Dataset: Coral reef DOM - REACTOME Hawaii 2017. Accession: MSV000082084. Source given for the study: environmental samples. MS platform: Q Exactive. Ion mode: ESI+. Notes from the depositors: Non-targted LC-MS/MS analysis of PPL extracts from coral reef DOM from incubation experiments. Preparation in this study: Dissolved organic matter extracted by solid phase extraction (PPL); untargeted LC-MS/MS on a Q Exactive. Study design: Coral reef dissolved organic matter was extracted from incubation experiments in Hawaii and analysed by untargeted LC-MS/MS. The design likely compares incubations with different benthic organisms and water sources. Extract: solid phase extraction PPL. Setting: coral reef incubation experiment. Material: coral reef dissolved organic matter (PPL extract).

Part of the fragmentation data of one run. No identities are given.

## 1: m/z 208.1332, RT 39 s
Product m/z	RelativeIntensity
79.0543	0.06
91.0541	0.09
103.0541	0.03
105.0698	0.37
123.0804	0.02
133.0647	0.42
135.0802	0.02
151.0753	1.00
163.0752	0.15
165.0910	0.03
208.1331	0.55

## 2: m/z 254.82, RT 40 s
Product m/z	RelativeIntensity
80.9480	0.21
89.0598	0.03
97.0285	0.05
105.0699	0.02
106.0733	0.02
133.0649	0.04
134.0683	0.05
135.0710	0.04
138.9064	0.02
151.0754	0.10
152.0788	0.12
153.0816	0.10
164.0788	0.02
165.0815	0.03
194.1176	0.10
208.1332	0.04
209.1368	0.42
210.1392	1.00
223.1715	0.03

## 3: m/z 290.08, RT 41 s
Product m/z	RelativeIntensity
198.9575	0.04
199.9609	0.08
216.9507	0.04
216.9688	0.03
217.9717	0.06
244.0154	0.24
244.9472	0.07
245.0187	1.00
262.9560	0.06

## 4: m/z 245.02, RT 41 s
Product m/z	RelativeIntensity
80.9479	0.02
84.0809	0.02
90.0418	0.01
91.0496	0.02
100.1120	0.26
111.0439	0.02
117.1386	0.02
126.0549	0.01
155.0070	0.02
158.0813	0.01
170.9627	0.10
171.9661	0.19
186.1000	0.03
198.9575	0.12
199.9609	0.43
200.0648	0.20
200.9734	0.03
201.9764	0.08
209.1649	0.06
215.0947	0.02
216.9507	0.02
216.9685	0.13
217.9718	0.44
227.1745	0.03
230.0895	0.03
245.0189	1.00

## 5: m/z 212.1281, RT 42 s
Product m/z	RelativeIntensity
84.0809	0.08
102.0913	0.16
107.0491	0.02
121.0648	0.15
123.0442	0.03
135.0440	0.10
137.0597	0.10
149.0598	0.57
153.0549	0.03
167.0340	0.25
167.0705	0.40
180.1018	0.23
194.0816	0.06
194.1177	1.00
212.1281	0.89

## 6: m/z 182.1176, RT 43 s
Product m/z	RelativeIntensity
91.0541	0.05
119.0491	0.48
137.0596	0.16
164.1069	1.00
182.1174	0.03

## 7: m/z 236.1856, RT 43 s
Product m/z	RelativeIntensity
84.0809	0.05
102.0913	0.42
120.1019	0.03
218.1750	0.04
236.1855	1.00

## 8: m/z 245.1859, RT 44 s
Product m/z	RelativeIntensity
83.0856	0.04
100.1120	0.98
111.0441	0.03
117.1386	0.07
123.0915	0.02
185.0745	0.02
199.9609	0.04
200.0648	0.02
209.1649	0.23
210.1491	0.04
217.9713	0.04
227.1756	0.12
245.1859	1.00

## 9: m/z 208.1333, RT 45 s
Product m/z	RelativeIntensity
79.0544	0.05
91.0542	0.09
103.0539	0.03
105.0699	0.32
123.0803	0.03
133.0647	0.32
135.0804	0.02
149.0598	0.04
151.0754	1.00
163.0389	0.08
163.0754	0.12
165.0916	0.03
181.0497	0.03
181.0855	0.04
190.0860	0.04
208.1336	0.89

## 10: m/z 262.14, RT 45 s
Product m/z	RelativeIntensity
113.0343	0.02
120.0233	0.01
170.9630	0.01
184.0972	0.01
192.1017	0.01
198.1273	0.01
198.9574	0.04
202.1223	0.01
216.1030	0.01
216.1380	0.02
216.9683	0.22
244.0149	0.02
244.0937	0.03
244.1336	0.02
262.1436	1.00

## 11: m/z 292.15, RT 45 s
Product m/z	RelativeIntensity
111.0441	0.01
192.1382	0.03
228.1404	0.01
246.1491	0.01
274.1450	0.04
275.1414	0.01
292.1543	1.00

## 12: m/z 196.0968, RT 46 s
Product m/z	RelativeIntensity
133.0282	0.11
151.0388	0.61
178.0860	1.00
196.0965	0.18

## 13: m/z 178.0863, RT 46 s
Product m/z	RelativeIntensity
105.0335	0.05
133.0284	0.12
151.0390	1.00
178.0862	0.16

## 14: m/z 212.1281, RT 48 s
Product m/z	RelativeIntensity
85.0286	0.20
87.0440	0.09
94.0649	0.08
97.0282	0.08
105.0544	0.04
109.0283	0.03
113.9638	0.04
119.0602	0.11
121.0648	0.14
127.0386	0.13
131.9741	0.03
133.0641	0.03
135.0439	0.18
137.0597	0.11
145.0492	0.11
149.0597	0.50
151.0752	0.12
159.0650	0.10
163.0754	0.03
167.0343	0.40
167.0704	0.56
174.9854	0.04
177.0752	0.10
180.1018	0.39
189.0008	0.21
194.1176	1.00
198.0009	0.03
212.1280	0.18

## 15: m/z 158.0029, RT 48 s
Product m/z	RelativeIntensity
78.9972	0.10
97.0076	0.42
106.9919	0.53
125.0025	1.00
158.0030	0.02

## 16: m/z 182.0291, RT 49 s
Product m/z	RelativeIntensity
80.9451	0.03
116.9661	0.15
119.0491	0.14
130.9818	0.16
137.0598	0.06
144.9974	0.13
151.0390	0.07
156.9975	0.08
159.0132	1.00
164.0707	0.03
164.1070	0.30

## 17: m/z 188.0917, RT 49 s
Product m/z	RelativeIntensity
82.0652	0.09
83.0493	0.35
84.0444	0.58
85.0285	0.24
86.0603	0.11
98.0600	0.07
100.0755	0.03
110.0602	0.21
111.0441	0.71
114.0550	0.03
126.0550	0.34
128.0706	1.00
129.0548	0.08
146.0812	0.09
152.0704	0.09
164.9609	0.07
170.0811	0.45
188.0915	0.17

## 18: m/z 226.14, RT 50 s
Product m/z	RelativeIntensity
91.0543	0.03
105.0700	0.09
133.0649	0.16
149.0599	0.05
151.0754	0.39
163.0755	0.15
181.0857	0.06
184.9691	0.03
194.1176	0.12
208.0975	0.04
208.1333	1.00
226.1437	0.04

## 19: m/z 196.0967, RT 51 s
Product m/z	RelativeIntensity
133.0283	0.10
151.0389	0.61
178.0862	1.00
196.0967	0.18

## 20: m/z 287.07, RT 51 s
Product m/z	RelativeIntensity
196.9596	0.10
198.9752	0.10
214.9706	0.05
242.0174	1.00
287.0739	0.05

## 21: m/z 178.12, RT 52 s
Product m/z	RelativeIntensity
84.0445	0.02
85.0285	0.04
87.0441	0.04
102.0913	0.02
105.0335	0.05
105.0701	0.05
119.0491	0.02
133.0284	0.12
133.0648	0.19
151.0390	1.00
151.0745	0.04
160.0968	0.03
178.1223	0.14

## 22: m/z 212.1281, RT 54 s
Product m/z	RelativeIntensity
121.0647	0.16
149.0597	0.50
167.0703	0.12
194.1175	1.00
212.1283	0.09

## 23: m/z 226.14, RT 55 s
Product m/z	RelativeIntensity
91.0542	0.02
105.0698	0.10
133.0647	0.19
151.0754	0.47
163.0753	0.15
181.0498	0.04
181.0856	0.05
194.1174	0.04
208.0964	0.05
208.1332	1.00
226.1431	0.07

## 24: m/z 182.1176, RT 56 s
Product m/z	RelativeIntensity
81.0700	0.03
109.0648	0.02
119.0491	0.06
137.0597	1.00
151.0390	0.13
164.0706	0.04
164.1070	0.13
182.1174	0.22

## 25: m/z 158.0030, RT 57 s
Product m/z	RelativeIntensity
78.9972	0.10
97.0076	0.41
106.9920	0.51
125.0025	1.00

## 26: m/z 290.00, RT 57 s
Product m/z	RelativeIntensity
139.0058	0.02
198.9576	0.04
199.9609	0.09
216.9510	0.07
216.9687	0.03
217.9720	0.06
244.0155	0.23
244.9465	0.10
245.0188	1.00
262.9563	0.08
290.0034	0.15

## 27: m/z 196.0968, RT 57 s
Product m/z	RelativeIntensity
133.0282	0.11
151.0389	0.62
178.0861	1.00
196.0966	0.19

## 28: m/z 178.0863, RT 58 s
Product m/z	RelativeIntensity
105.0335	0.04
133.0284	0.11
151.0390	1.00
178.0863	0.16

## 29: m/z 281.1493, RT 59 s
Product m/z	RelativeIntensity
85.0284	0.01
96.8565	0.01
98.0601	0.01
105.0822	0.01
109.0656	0.01
118.1401	0.01
122.0710	0.01
126.0549	0.01
127.0395	0.01
130.0865	0.01
134.0967	0.01
150.0540	0.01
162.0549	0.01
205.1392	0.01
221.1282	0.01
235.1080	0.02
235.1457	0.01
237.1235	0.01
245.1285	0.17
263.1039	0.05
263.1389	0.20
264.0881	0.01
281.1501	1.00

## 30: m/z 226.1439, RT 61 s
Product m/z	RelativeIntensity
91.0542	0.02
105.0699	0.09
133.0648	0.17
151.0755	0.45
163.0754	0.15
181.0496	0.11
181.0856	0.05
208.0985	0.17
208.1333	1.00
226.1431	0.06

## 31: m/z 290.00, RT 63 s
Product m/z	RelativeIntensity
90.0464	0.04
198.9580	0.04
199.9610	0.06
216.9512	0.22
216.9693	0.04
217.9718	0.05
244.0158	0.25
244.9462	0.36
245.0189	1.00
246.9626	0.04
262.9565	0.26
290.0034	0.45

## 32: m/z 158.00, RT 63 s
Product m/z	RelativeIntensity
78.9972	0.10
97.0077	0.42
106.9920	0.49
125.0026	1.00
158.0032	0.02

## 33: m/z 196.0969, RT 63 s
Product m/z	RelativeIntensity
133.0284	0.10
151.0391	0.62
178.0864	1.00
196.0969	0.19

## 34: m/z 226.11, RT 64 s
Product m/z	RelativeIntensity
105.0700	0.09
133.0649	0.19
151.0756	0.45
163.0391	0.03
163.0755	0.16
181.0497	0.21
181.0855	0.05
208.0977	0.38
208.1334	1.00
226.1080	0.05

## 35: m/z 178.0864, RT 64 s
Product m/z	RelativeIntensity
88.0216	0.02
105.0336	0.05
133.0285	0.11
151.0392	1.00
155.0115	0.03
173.0222	0.09
175.0011	0.02
178.0865	0.16

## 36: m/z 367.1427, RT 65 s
Product m/z	RelativeIntensity
83.0493	0.03
148.0218	0.04
176.0164	0.08
177.1148	0.04
277.0276	1.00
322.0856	0.83
349.1043	0.04
349.1410	0.03

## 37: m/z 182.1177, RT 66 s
Product m/z	RelativeIntensity
91.0543	0.04
119.0492	0.45
137.0598	0.17
164.1072	1.00
182.1173	0.05

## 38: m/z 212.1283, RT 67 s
Product m/z	RelativeIntensity
84.0809	0.16
89.0598	0.02
94.0652	0.01
102.0914	0.29
119.0606	0.03
121.0649	0.06
123.0440	0.04
133.0650	0.01
133.0863	0.01
135.0440	0.03
138.0662	0.01
138.1281	0.01
149.0599	0.24
151.0387	0.03
151.0755	0.04
152.0706	0.01
156.0769	0.03
163.0761	0.02
167.0340	0.20
167.0574	0.01
167.0708	0.02
169.1088	0.01
180.1022	0.02
194.0814	0.05
194.1176	0.22
195.0919	0.01
195.1222	0.01
212.1285	1.00

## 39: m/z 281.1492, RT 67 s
Product m/z	RelativeIntensity
87.0438	0.01
94.0649	0.01
97.9360	0.01
98.0604	0.01
123.1618	0.01
139.0756	0.01
153.0547	0.01
161.0936	0.01
177.1021	0.01
191.0991	0.01
193.0962	0.01
208.0963	0.01
220.0966	0.01
227.0353	0.01
235.1067	0.02
245.1286	0.23
263.1049	0.07
263.1386	0.19
281.1501	1.00

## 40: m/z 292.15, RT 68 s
Product m/z	RelativeIntensity
94.0648	0.01
116.0705	0.02
274.1442	0.04
275.1024	0.02
275.1402	0.01
292.1541	1.00

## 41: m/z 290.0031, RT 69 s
Product m/z	RelativeIntensity
90.0463	0.08
120.0569	0.03
138.0668	0.04
198.9568	0.02
199.9611	0.05
216.9511	0.46
217.9709	0.02
244.0154	0.16
244.9207	0.02
244.9459	0.67
245.0188	0.70
246.9611	0.07
262.9343	0.02
262.9561	0.54
290.0032	1.00

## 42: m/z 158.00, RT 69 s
Product m/z	RelativeIntensity
78.9972	0.09
97.0076	0.42
106.9920	0.50
125.0026	1.00
158.0031	0.02

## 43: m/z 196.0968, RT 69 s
Product m/z	RelativeIntensity
133.0284	0.10
151.0390	0.70
178.0863	1.00
196.0968	0.22

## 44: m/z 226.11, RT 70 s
Product m/z	RelativeIntensity
79.0544	0.02
91.0542	0.02
105.0699	0.09
133.0647	0.19
135.0440	0.02
151.0754	0.47
163.0390	0.10
163.0754	0.17
165.0547	0.02
181.0496	0.16
181.0855	0.05
208.0971	0.88
208.1331	1.00
226.1076	0.02

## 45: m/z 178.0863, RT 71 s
Product m/z	RelativeIntensity
88.0217	0.04
105.0337	0.04
119.0492	0.05
133.0282	0.11
151.0390	1.00
178.0854	0.21

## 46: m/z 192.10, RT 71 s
Product m/z	RelativeIntensity
85.0283	0.03
88.0216	0.10
91.0541	0.02
119.0492	0.74
119.9937	0.73
123.9646	0.19
131.9259	0.02
132.0652	0.03
133.0663	0.02
140.9817	0.02
146.0597	0.03
146.0964	0.02
147.0439	0.13
149.0597	0.04
165.0547	0.42
168.9785	0.02
174.0910	0.04
192.1014	1.00

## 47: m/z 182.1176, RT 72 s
Product m/z	RelativeIntensity
91.0542	0.05
119.0492	0.46
137.0598	0.17
164.1071	1.00
182.1173	0.04

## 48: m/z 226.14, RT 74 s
Product m/z	RelativeIntensity
91.0541	0.02
105.0698	0.07
133.0648	0.14
135.0440	0.03
151.0755	0.34
163.0390	0.12
163.0754	0.11
165.0548	0.03
181.0496	0.19
181.0853	0.04
208.0971	1.00
208.1330	0.72
226.1424	0.05

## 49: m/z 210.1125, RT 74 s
Product m/z	RelativeIntensity
119.0491	0.08
147.0441	0.07
149.0595	0.02
151.0390	0.13
164.1070	0.03
165.0547	0.87
192.1019	1.00
210.1124	0.33

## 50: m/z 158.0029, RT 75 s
Product m/z	RelativeIntensity
78.9972	0.10
97.0076	0.40
106.9920	0.48
125.0025	1.00

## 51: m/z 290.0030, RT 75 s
Product m/z	RelativeIntensity
199.9604	0.04
215.2477	0.02
216.9507	0.25
216.9687	0.03
217.9721	0.03
244.0152	0.22
244.9454	0.30
245.0184	1.00
246.1575	0.02
246.9610	0.03
255.0816	0.02
262.9562	0.30
290.0033	0.48
